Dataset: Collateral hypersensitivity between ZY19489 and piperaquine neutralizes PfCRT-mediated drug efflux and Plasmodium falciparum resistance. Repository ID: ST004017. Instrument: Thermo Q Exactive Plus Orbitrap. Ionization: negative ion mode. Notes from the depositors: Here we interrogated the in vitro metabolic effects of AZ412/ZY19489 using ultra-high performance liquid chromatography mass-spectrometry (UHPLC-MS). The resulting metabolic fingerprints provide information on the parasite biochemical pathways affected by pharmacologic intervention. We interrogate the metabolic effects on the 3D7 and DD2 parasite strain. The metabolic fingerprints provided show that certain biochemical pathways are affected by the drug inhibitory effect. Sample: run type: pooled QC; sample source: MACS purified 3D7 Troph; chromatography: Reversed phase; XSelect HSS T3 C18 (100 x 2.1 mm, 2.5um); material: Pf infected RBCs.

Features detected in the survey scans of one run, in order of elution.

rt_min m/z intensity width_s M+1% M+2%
1.33 369.146 1.6e5 4 - -
1.33 513.147 5.5e4 6 - -
1.34 238.092 2.1e5 7 - -
1.34 735.273 1.2e5 7 30 14
1.35 713.291 2.8e5 5 27 10
1.35 238.089 2.3e5 7 - -
1.35 130.051 1.6e5 8 - -
1.36 118.051 1.7e5 8 - -
1.38 89.024 4.3e5 4 - -
1.38 237.053 7.7e4 8 - -
1.38 237.100 6.3e4 15 - -
1.39 325.126 1.7e5 7 18 -
1.39 237.065 8.3e4 5 - -
1.40 143.035 2.6e5 8 6 -
1.40 131.035 1.1e5 7 - -
1.40 327.142 1.0e5 5 - -
1.40 359.121 9.9e4 7 14 -
1.40 149.046 7.4e4 8 - -
1.41 182.075 4.9e5 7 21 -
1.41 161.046 4.3e5 9 7 -
1.41 89.024 4.2e5 4 3 -
1.41 113.025 2.9e5 8 7 -
1.41 101.025 2.0e5 10 - -
1.41 227.078 1.6e5 9 8 -
1.41 378.112 1.5e5 14 - -
1.41 237.099 1.1e5 10 - -
1.41 658.258 1.1e5 9 29 -
1.41 320.076 7.7e4 13 - -
1.41 217.049 6.5e4 11 - -
1.41 422.145 6.3e4 13 - -
1.41 361.136 5.7e4 4 - -
1.42 225.062 2.6e5 11 9 -
1.42 119.035 2.5e5 8 - -
1.42 226.057 9.0e4 7 - -
1.42 370.141 6.9e4 7 - -
1.43 371.138 3.2e5 6 12 -
1.44 369.122 9.6e4 6 - -
1.45 244.068 1.2e5 9 - -
1.46 242.052 6.8e4 10 - -
1.47 89.024 2.6e5 213 - -
1.47 294.120 7.2e4 5 - -
1.48 151.062 1.6e5 6 - -
1.51 163.062 5.2e5 4 6 -
1.51 223.083 4.4e5 4 8 -
1.51 401.161 1.0e5 4 16 -
1.51 209.067 9.8e4 4 - -
1.51 373.166 6.7e4 4 - -
1.51 305.080 6.0e4 9 - -
1.52 420.159 2.4e5 14 10 -
1.53 225.099 9.8e4 5 - -
1.53 165.077 6.0e4 7 - -
1.54 130.944 5.3e4 8 - -
1.55 156.991 1.0e5 12 - -
1.55 223.021 6.3e4 11 - -
1.57 127.002 9.0e4 64 - -
1.58 324.084 7.0e4 14 - -
1.60 222.015 9.1e4 17 - -
1.61 168.044 4.5e5 16 - -
1.64 228.065 3.5e5 15 - -
1.64 323.079 1.5e5 13 - -
2.13 148.044 4.5e5 12 13 5
2.20 217.004 4.9e5 126 - -
2.21 415.185 5.9e4 6 24 -
2.33 202.988 1.5e5 122 - -
2.61 132.013 6.3e4 4 - -
2.69 212.091 1.1e5 27 9 -
2.69 300.128 7.2e4 42 - -
2.69 387.119 6.9e4 20 16 -
2.90 226.076 8.2e4 14 - -
2.91 198.075 6.5e4 27 - -
3.23 116.929 5.0e5 136 - -
3.46 219.144 6.6e4 53 - -
3.46 239.033 5.3e4 14 - -
3.57 168.028 6.6e4 23 - -
3.62 244.014 9.9e4 21 - -
3.63 146.059 5.9e4 7 - -
3.64 316.085 6.3e4 12 17 -
3.66 128.036 3.0e5 12 8 -
3.66 293.100 2.2e5 9 12 -
3.66 102.056 2.1e5 13 - -
3.66 331.047 1.2e5 14 15 -
3.67 245.972 1.4e5 9 - -
3.67 478.100 5.9e4 10 - -
3.71 228.050 1.3e5 21 - -
3.71 146.065 6.3e4 5 - -
3.81 214.034 6.1e4 23 - -
4.00 229.083 2.0e5 11 9 -
4.13 116.929 3.8e5 15 - -
4.21 137.041 4.8e5 13 - -
4.22 214.034 8.5e4 16 - -
4.25 287.050 5.2e4 11 - -
4.50 219.144 6.6e4 45 - -
4.71 116.929 5.3e5 165 - -
4.73 141.056 2.7e5 358 - -
4.73 219.144 6.9e4 10 - -
4.74 239.130 7.5e4 217 - -
4.74 300.128 6.8e4 103 - -
5.16 239.130 8.5e4 22 - -
5.40 239.130 7.7e4 8 - -
5.42 241.013 6.2e4 18 - -
5.72 239.130 8.4e4 19 - -
5.82 239.129 7.5e4 3 - -
5.85 195.139 5.8e4 242 - -
5.90 219.144 7.1e4 87 - -
5.97 239.130 8.2e4 11 16 -
5.99 225.114 7.4e4 338 17 -
6.39 239.130 6.6e4 24 - -
6.52 239.130 6.3e4 7 - -
6.55 246.075 8.3e4 9 12 -
6.56 260.060 6.0e4 9 - -
6.65 425.082 2.7e5 8 14 9
6.66 179.057 6.0e4 10 - -
6.66 239.130 5.7e4 6 - -
6.68 547.123 8.9e4 10 20 -
6.70 267.074 8.3e4 7 10 -
6.72 135.030 1.2e5 7 - -
6.72 158.939 9.1e4 107 - -
6.72 239.130 5.9e4 3 - -
6.74 249.979 1.6e5 137 - -
6.76 232.976 1.1e5 56 - -
6.79 239.130 5.5e4 12 - -
6.96 467.036 6.0e4 7 - -
7.02 247.094 4.0e5 8 10 -
7.02 239.130 5.7e4 10 - -
7.06 245.044 1.0e5 7 - -
7.08 142.021 7.6e4 41 - -
7.10 206.086 6.4e4 5 - -
7.13 383.116 1.2e5 7 15 -
7.15 127.002 7.9e4 41 - -
7.15 204.943 5.9e4 38 - -
7.15 223.021 5.8e4 29 - -
7.16 155.002 4.7e5 73 - -
7.16 202.988 1.6e5 181 - -
7.16 234.976 7.1e4 45 - -
7.17 211.002 2.8e5 7 5 -
7.17 291.990 1.0e5 38 - -
7.17 105.017 1.0e5 33 - -
7.17 104.021 5.6e4 29 - -
7.18 151.023 5.6e4 17 - -
7.20 164.957 7.9e4 4 - -
7.21 264.161 5.3e4 5 - -
7.22 153.016 5.3e4 5 - -
7.23 216.929 4.0e5 8 - -
7.23 254.960 1.6e5 7 - -
7.23 159.939 1.4e5 45 - -
7.23 292.916 9.6e4 4 - -
7.23 161.936 7.0e4 16 - -
7.26 196.951 4.5e5 3 - -
7.26 130.944 2.5e5 7 - -
7.26 139.981 2.2e5 4 - -
7.26 197.895 1.1e5 13 17 -
7.26 194.974 8.0e4 8 - -
7.26 269.924 7.4e4 6 - -
7.29 139.981 2.4e5 12 - -
7.29 220.943 1.5e5 14 - -
7.29 159.966 1.3e5 11 - -
7.29 122.966 9.6e4 16 - -
7.30 155.108 1.4e5 5 - -
7.30 495.868 1.1e5 10 - -
7.30 300.910 6.1e4 13 - -
7.31 100.934 2.7e5 21 - -
7.31 398.887 2.6e5 12 - -
7.31 158.926 1.5e5 8 - -
7.31 195.951 1.1e5 9 - -
7.31 117.929 9.7e4 16 - -
7.31 132.947 7.6e4 14 - -
7.31 397.891 7.2e4 11 - -
7.31 757.922 6.4e4 8 - -
7.32 496.864 4.2e5 10 - -
7.32 624.803 7.7e4 13 - -
7.32 706.815 5.7e4 11 - -
7.33 684.833 2.5e5 8 - -
7.33 145.087 2.3e5 4 - -
7.33 156.991 1.7e5 11 - -
7.33 594.842 5.7e4 10 - -
7.33 639.767 5.4e4 9 - -
7.35 608.838 1.1e5 12 - -
7.35 132.924 5.6e4 18 - -
7.37 96.980 1.1e5 5 - -
7.38 510.860 2.1e5 14 - -
7.39 412.883 3.9e5 16 - -
7.39 96.977 8.5e4 2 - -
7.39 96.980 7.3e4 5 - -
7.39 96.964 5.7e4 3 - -
7.40 96.977 7.7e4 4 - -
7.40 194.966 6.1e4 4 - -
7.42 115.921 8.2e4 51 - -
7.42 526.825 6.1e4 16 - -
7.44 193.036 1.4e5 12 - -
7.44 231.135 1.2e5 4 - -
7.44 159.939 1.1e5 12 - -
7.44 428.848 6.1e4 10 - -
7.45 160.936 4.6e5 12 - -
7.45 216.929 4.2e5 11 - -
7.45 314.906 3.6e5 12 - -
7.45 330.871 7.8e4 9 - -
7.46 174.947 4.9e5 22 - -
7.46 178.973 4.4e5 17 - -
7.46 254.960 1.6e5 10 - -
7.47 172.098 2.5e5 16 8 -
